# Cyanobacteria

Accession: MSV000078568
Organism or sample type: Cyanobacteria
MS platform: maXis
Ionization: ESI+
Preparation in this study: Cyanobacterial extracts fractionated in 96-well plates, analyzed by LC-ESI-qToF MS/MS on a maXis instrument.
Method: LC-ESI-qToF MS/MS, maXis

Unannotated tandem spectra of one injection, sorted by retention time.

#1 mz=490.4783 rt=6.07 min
over 30% | 424.302, 488.253
5 to 30% | 155.005, 161.057, 162.021, 164.104, 181.020, 187.036, 188.068, 188.104, 210.083, 213.142, 215.090, 236.047, 247.248, 249.207, 278.211, 279.184, 280.182, 293.052, 306.148, 324.888, 343.170, 344.712, 347.273, 369.315, 380.175, 404.675, 408.660, 423.112, 425.300, 453.274, 466.741, 487.291, 487.338, 488.013

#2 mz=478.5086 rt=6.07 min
over 30% | 273.148, 343.269, 459.300, 476.253
5 to 30% | 99.042, 117.065, 123.120, 131.956, 133.101, 165.153, 181.087, 183.056, 183.098, 202.080, 207.135, 224.201, 226.974, 227.202, 255.173, 286.047, 293.156, 333.174, 335.167, 343.236, 371.251, 381.692, 392.871, 394.261, 397.233, 420.214, 438.319, 441.269, 448.309, 452.491, 461.302, 475.329

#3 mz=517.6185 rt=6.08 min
over 30% | 404.277
5 to 30% | 131.054, 137.060, 145.079, 156.948, 158.961, 159.013, 171.175, 183.036, 187.038, 197.057, 199.127, 200.057, 232.092, 241.093, 246.123, 258.284, 261.138, 267.084, 270.077, 274.197, 304.198, 307.138, 317.213, 376.251, 405.279, 418.064, 451.243, 452.816, 453.206, 454.219, 455.192, 458.273, 467.274, 474.172, 486.277

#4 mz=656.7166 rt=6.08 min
over 30% | 121.064, 133.094, 135.115, 144.091, 159.081, 215.102, 223.130, 238.099, 257.211, 262.919, 277.140, 289.135, 301.094, 314.175, 329.209, 332.177, 333.072, 333.197, 347.213, 351.151, 381.685, 409.243, 411.246, 414.226, 446.311, 466.122, 481.357, 492.252, 535.165, 540.753, 560.233, 585.547, 614.364, 625.199, 638.384, 654.343

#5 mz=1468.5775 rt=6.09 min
over 30% | 745.417, 746.418
5 to 30% | 747.422
up to 5% | 748.424

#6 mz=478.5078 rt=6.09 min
over 30% | 200.084, 476.255
5 to 30% | 105.065, 105.985, 107.086, 117.055, 135.092, 147.054, 147.077, 165.087, 173.055, 176.072, 187.112, 202.075, 205.082, 214.105, 227.208, 240.130, 240.232, 267.032, 272.165, 281.166, 294.239, 328.950, 381.196, 382.238, 407.290, 412.231, 415.287, 419.119, 423.256, 442.717, 443.318, 458.332, 460.313, 461.281

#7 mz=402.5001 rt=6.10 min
over 30% | 370.274, 381.194, 381.694
5 to 30% | 91.056, 109.088, 121.063, 122.071, 131.048, 141.065, 145.096, 147.117, 148.117, 149.097, 149.134, 150.088, 165.054, 170.078, 172.110, 188.036, 202.083, 205.201, 233.189, 234.194, 254.081, 267.172, 274.203, 298.132, 329.137, 371.275, 372.289, 382.193, 382.316, 384.275, 390.202, 390.704, 400.245

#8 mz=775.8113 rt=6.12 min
over 30% | 535.274, 630.312, 648.323, 649.322, 650.335, 745.416, 772.490
5 to 30% | 198.065, 255.091, 267.101, 274.141, 276.154, 300.087, 303.107, 402.126, 427.281, 478.289, 514.274, 517.269, 534.475, 536.281, 542.280, 555.300, 570.238, 602.317, 631.322, 647.301, 649.221, 662.335, 663.323, 737.461, 756.518, 758.446, 771.490, 773.417, 773.550

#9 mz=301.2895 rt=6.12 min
over 30% | 97.062, 105.067, 172.077, 225.138, 241.238, 245.727, 258.259, 263.135, 267.221, 273.124, 285.214, 299.253

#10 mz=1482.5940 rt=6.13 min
over 30% | 759.430, 760.433
5 to 30% | 745.411, 746.417, 761.390, 762.393
up to 5% | 481.270, 490.299, 653.685, 729.715, 747.419, 758.437, 759.844, 763.390, 775.422

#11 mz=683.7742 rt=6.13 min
over 30% | 107.082, 123.118, 181.052, 200.103, 221.052, 229.081, 229.141, 231.118, 241.152, 255.157, 291.091, 304.133, 322.897, 327.022, 382.697, 397.206, 399.251, 413.299, 419.274, 448.922, 451.197, 471.309, 481.227, 551.102, 569.312, 584.201, 597.310, 640.269, 645.354, 646.441, 653.375, 680.415, 680.484, 681.391

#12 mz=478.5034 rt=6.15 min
over 30% | 476.253
5 to 30% | 148.076, 154.099, 162.089, 164.990, 165.110, 177.861, 185.060, 236.111, 256.188, 332.738, 386.262, 418.215, 419.245, 430.668, 440.273, 442.302, 445.207, 458.258, 476.310
up to 5% | 151.079, 161.100, 183.063, 194.033, 194.091, 195.978, 211.093, 223.061, 226.076, 243.096, 254.068, 322.204, 323.104, 432.263, 441.278, 443.160

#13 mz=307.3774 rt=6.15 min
over 30% | 131.086, 135.117, 136.004, 151.079, 224.097, 259.119, 260.123, 261.183, 268.938, 305.155, 305.203

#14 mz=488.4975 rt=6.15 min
over 30% | 162.084, 200.066, 286.227, 413.267, 419.196, 422.237, 438.263, 456.269, 485.296, 486.273
5 to 30% | 139.035, 143.104, 154.960, 182.030, 197.055, 221.072, 240.938, 261.180, 278.201, 315.196, 317.142, 324.182, 356.214, 402.206, 407.233, 412.995, 420.240, 426.249, 443.294, 451.289, 454.254, 459.235, 471.361, 474.286, 479.721, 485.776

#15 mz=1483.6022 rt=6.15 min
over 30% | 759.430, 760.434
5 to 30% | 745.413, 746.422, 761.429, 762.450
up to 5% | 357.194, 490.237, 545.241, 561.274, 633.358, 646.658, 732.409, 744.672, 747.418, 755.379, 759.550, 760.819, 761.320, 762.032, 762.397, 763.956, 764.379, 765.403, 775.432, 863.341, 887.246, 912.991, 1029.122, 1103.892, 1115.085, 1173.317, 1481.872

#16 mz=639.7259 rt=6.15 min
over 30% | 109.098, 111.117, 165.087, 199.096, 210.115, 211.154, 213.148, 243.123, 247.148, 247.206, 271.095, 271.151, 286.068, 288.925, 308.195, 317.099, 346.239, 347.232, 348.290, 360.286, 371.224, 378.876, 395.170, 406.258, 457.524, 476.102, 485.285, 514.242, 553.299, 554.294, 572.996, 620.403, 621.310, 625.354, 635.760, 637.371

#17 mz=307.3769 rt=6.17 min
over 30% | 154.089, 167.041, 178.090, 189.060, 205.122, 231.081, 240.114, 251.015, 267.227, 279.081, 289.104, 294.256, 295.216, 305.160, 305.211, 305.249
5 to 30% | 126.024, 234.222, 242.101, 270.058

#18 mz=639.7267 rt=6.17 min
over 30% | 129.087, 136.111, 147.085, 155.062, 163.119, 171.061, 195.135, 197.094, 211.151, 213.122, 219.103, 221.134, 227.124, 237.142, 247.201, 285.920, 295.171, 315.691, 353.265, 355.249, 359.220, 373.201, 381.126, 383.191, 407.233, 422.368, 453.778, 488.099, 494.152, 513.259, 553.309, 554.315, 567.300, 573.358, 594.333, 623.346

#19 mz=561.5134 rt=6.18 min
over 30% | 130.068, 165.094, 179.055, 187.115, 187.807, 203.114, 205.121, 206.127, 212.974, 215.140, 225.040, 238.093, 245.110, 251.139, 302.283, 304.153, 311.080, 340.104, 356.154, 359.178, 380.252, 388.197, 389.240, 398.083, 419.738, 426.734, 448.146, 456.270, 495.246, 500.297, 512.259, 530.242, 541.262, 552.223
5 to 30% | 175.147, 279.191

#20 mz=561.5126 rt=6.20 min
over 30% | 205.120, 206.122, 245.113, 359.182
5 to 30% | 132.054, 133.094, 148.124, 158.071, 162.069, 171.014, 172.095, 175.110, 208.118, 225.042, 246.117, 249.117, 305.186, 315.196, 325.096, 335.145, 360.174, 416.902, 419.196, 424.898, 454.673, 469.319, 486.341, 487.360, 490.281, 492.247, 515.325, 526.240, 537.505, 541.294, 543.375, 559.348

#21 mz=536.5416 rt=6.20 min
over 30% | 205.122
5 to 30% | 105.071, 107.051, 113.150, 115.055, 147.088, 149.058, 163.074, 172.088, 187.108, 191.891, 195.099, 198.073, 205.159, 206.125, 221.249, 224.111, 242.931, 280.092, 280.185, 307.218, 396.191, 396.690, 400.269, 439.169, 440.287, 441.281, 442.771, 451.251, 464.161, 476.252, 478.223, 478.262, 495.081, 520.265, 533.317

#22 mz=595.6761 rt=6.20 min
over 30% | 135.082, 148.076, 163.111, 171.063, 173.091, 177.090, 180.111, 203.057, 231.105, 233.075, 243.114, 253.063, 261.061, 273.196, 287.159, 301.134, 305.101, 309.153, 317.116, 318.124, 321.055, 321.219, 323.183, 339.171, 370.151, 371.193, 375.217, 384.259, 440.221, 457.771, 490.206, 508.169, 523.287, 542.253, 552.241, 564.261

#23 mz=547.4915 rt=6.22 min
over 30% | 177.063, 205.121, 222.986, 245.116, 283.046, 310.076, 359.183, 405.050, 410.752, 529.361, 530.465, 545.280, 545.338
5 to 30% | 111.044, 133.103, 149.060, 177.135, 191.070, 207.168, 253.155, 279.050, 285.035, 301.137, 341.093, 388.191, 396.693, 401.219, 429.214, 434.283, 465.267, 479.297, 490.152, 497.283, 500.879, 512.282, 512.622

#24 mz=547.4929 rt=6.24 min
over 30% | 205.122, 359.182
5 to 30% | 120.044, 140.873, 148.039, 149.087, 167.003, 168.995, 184.014, 194.113, 206.124, 207.040, 211.022, 243.095, 245.116, 263.131, 278.154, 292.224, 325.091, 326.094, 360.210, 379.867, 388.702, 403.221, 409.383, 430.227, 431.220, 440.199, 441.110, 445.189, 459.308, 481.234, 498.104, 504.202, 544.710, 545.737

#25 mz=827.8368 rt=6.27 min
over 30% | 632.335, 759.430, 760.434
5 to 30% | 207.111, 234.103, 272.105, 279.084, 279.187, 286.107, 288.914, 301.176, 322.078, 327.189, 329.187, 344.146, 349.173, 349.207, 375.263, 419.175, 427.210, 430.200, 447.227, 476.281, 535.279, 549.219, 564.034, 590.177, 633.328, 634.323, 680.138, 759.547, 760.552, 761.435, 762.436, 794.377, 825.971

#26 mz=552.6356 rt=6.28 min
over 30% | 205.123, 549.215, 550.219
5 to 30% | 112.046, 127.033, 135.003, 155.950, 156.141, 163.152, 177.124, 177.161, 199.092, 207.123, 216.103, 218.079, 225.131, 239.171, 252.064, 265.020, 266.980, 273.126, 286.044, 287.027, 328.098, 359.205, 360.178, 412.719, 465.245, 466.242, 493.329, 505.226, 510.305, 536.315, 541.057, 549.289, 550.316

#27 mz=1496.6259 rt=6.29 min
over 30% | 759.430, 760.433
5 to 30% | 761.436
up to 5% | 762.435

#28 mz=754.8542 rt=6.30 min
over 30% | 632.330
5 to 30% | 633.334, 645.363, 737.448, 738.450
up to 5% | 228.101, 268.093, 274.140, 331.200, 369.216, 524.234, 535.276, 646.350, 739.455

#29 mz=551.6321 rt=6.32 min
over 30% | 142.054, 155.066, 200.054, 257.137, 287.155, 380.204, 389.219, 416.153, 549.214, 549.325
5 to 30% | 111.079, 141.090, 144.074, 150.009, 179.068, 199.135, 206.133, 218.073, 273.175, 297.259, 314.214, 321.200, 327.193, 331.168, 375.105, 388.195, 391.164, 398.176, 459.154, 491.293, 501.253, 509.105, 509.217, 513.284, 533.270, 548.487

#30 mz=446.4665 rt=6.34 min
over 30% | 136.125, 148.129, 149.102, 157.072, 163.096, 176.072, 178.086, 187.147, 188.071, 194.094, 204.033, 207.168, 209.820, 214.083, 250.153, 253.123, 256.104, 273.189, 319.125, 327.154, 329.226, 340.190, 342.082, 361.039, 367.129, 375.247, 382.229, 385.233, 394.224, 395.240, 398.252, 417.693, 428.003, 438.060, 442.096, 443.335

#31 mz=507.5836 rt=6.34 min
over 30% | 96.088, 141.050, 148.071, 150.087, 156.093, 163.078, 163.141, 164.104, 171.061, 184.103, 192.103, 197.007, 200.107, 209.120, 215.083, 230.105, 241.036, 243.124, 279.163, 281.953, 295.184, 322.982, 348.240, 362.178, 363.220, 389.160, 422.199, 424.655, 437.098, 438.210, 456.311, 458.834, 459.186, 467.811, 469.288, 505.337

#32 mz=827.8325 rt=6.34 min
over 30% | 759.429, 760.431
5 to 30% | 375.249, 632.335, 633.337, 761.435
up to 5% | 110.060, 208.063, 209.169, 241.132, 268.092, 275.139, 279.193, 295.139, 321.164, 375.301, 389.180, 464.160, 472.273, 476.304, 481.268, 486.292, 492.242, 493.271, 536.282, 634.327, 692.339, 703.397, 737.443, 738.450, 761.541, 762.441, 763.492, 798.379, 824.429, 826.004

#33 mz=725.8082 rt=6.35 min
over 30% | 375.251
5 to 30% | 227.127, 353.269, 376.253, 598.348, 599.352, 600.350, 611.382, 612.366
up to 5% | 125.096, 171.988, 207.163, 234.103, 256.120, 274.143, 281.198, 313.185, 357.208, 359.178, 362.208, 370.298, 371.227, 374.358, 378.254, 386.195, 388.215, 392.145, 419.276, 448.258, 501.293, 502.298, 504.291, 525.144, 603.397, 612.320, 723.432

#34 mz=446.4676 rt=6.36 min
over 30% | 94.061, 148.073, 149.016, 163.152, 164.073, 188.087, 189.046, 211.145, 221.150, 228.751, 234.103, 234.194, 238.105, 245.168, 255.197, 264.268, 273.205, 274.232, 291.086, 297.180, 307.130, 316.192, 327.182, 331.153, 344.811, 361.240, 376.257, 388.198, 394.275, 396.245, 397.724, 409.898, 430.299, 443.331, 443.699, 444.739

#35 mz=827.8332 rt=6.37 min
over 30% | 759.430, 760.432
5 to 30% | 632.332, 633.331, 761.435
up to 5% | 153.095, 204.036, 245.034, 268.101, 375.174, 375.249, 388.231, 524.247, 604.262, 634.339, 715.432, 738.453, 760.555, 762.433

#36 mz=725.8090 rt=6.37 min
over 30% | 375.252, 376.251
5 to 30% | 370.291, 377.257, 598.342, 599.347, 723.420
up to 5% | 132.102, 169.026, 192.053, 196.129, 196.209, 227.133, 258.181, 259.196, 274.142, 281.101, 329.179, 353.282, 375.161, 385.148, 401.239, 433.213, 444.278, 447.265, 455.295, 464.310, 468.121, 469.185, 472.202, 490.262, 533.282, 581.743, 611.372, 666.199, 722.404

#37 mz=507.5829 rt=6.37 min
over 30% | 96.084, 151.034, 159.078, 161.061, 173.038, 178.082, 185.019, 200.096, 205.117, 232.098, 237.138, 243.120, 260.116, 272.045, 287.159, 307.140, 342.153, 354.214, 360.159, 388.702, 389.203, 389.706, 396.265, 397.224, 420.231, 420.761, 437.261, 446.247, 451.787, 459.227, 463.804, 465.082, 476.231, 480.256, 488.314, 501.827

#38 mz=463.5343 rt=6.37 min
over 30% | 97.028, 100.106, 127.041, 132.986, 149.063, 155.031, 165.027, 170.117, 185.138, 188.068, 193.036, 215.089, 235.206, 282.039, 303.137, 313.146, 325.249, 333.206, 337.161, 347.246, 365.244, 377.196, 378.194, 382.274, 388.193, 389.213, 395.181, 395.240, 403.358, 425.241, 436.263, 448.347, 459.435, 460.266, 460.302, 461.338

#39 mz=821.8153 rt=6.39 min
over 30% | 759.431, 775.399
5 to 30% | 237.114, 411.155, 412.163, 421.198, 429.169, 429.264, 535.265, 632.329, 651.307, 662.346, 667.303, 668.307, 669.303, 737.458, 760.437, 776.396, 777.401
up to 5% | 200.102, 228.102, 246.126, 247.113, 281.116, 294.111, 319.142, 332.193, 343.143, 347.235, 374.246, 386.394, 389.203, 404.214, 433.185, 699.377, 739.447

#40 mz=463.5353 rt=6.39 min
over 30% | 123.117, 139.079, 143.068, 152.142, 169.054, 193.036, 208.094, 209.109, 228.132, 243.933, 279.143, 310.192, 325.253, 332.262, 337.167, 369.316, 377.204, 380.220, 382.213, 388.195, 388.689, 388.729, 421.144, 430.295, 434.283, 460.262, 461.283, 461.318
